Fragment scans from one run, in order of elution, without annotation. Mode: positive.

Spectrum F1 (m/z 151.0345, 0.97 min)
66.018 49
68.982 24
110.009 100

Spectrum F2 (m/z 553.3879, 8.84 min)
263.198 21
313.181 88
553.390 100

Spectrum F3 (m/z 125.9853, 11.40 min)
40.969 49
56.942 2
84.937 12
84.959 100

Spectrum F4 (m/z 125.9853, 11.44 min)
40.969 41
55.936 4
57.934 11
69.934 6
84.937 49
84.959 100
98.962 8

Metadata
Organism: Penicillium atrosanguineum
Acquired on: 6545 Q-TOF LC/MS
Preparation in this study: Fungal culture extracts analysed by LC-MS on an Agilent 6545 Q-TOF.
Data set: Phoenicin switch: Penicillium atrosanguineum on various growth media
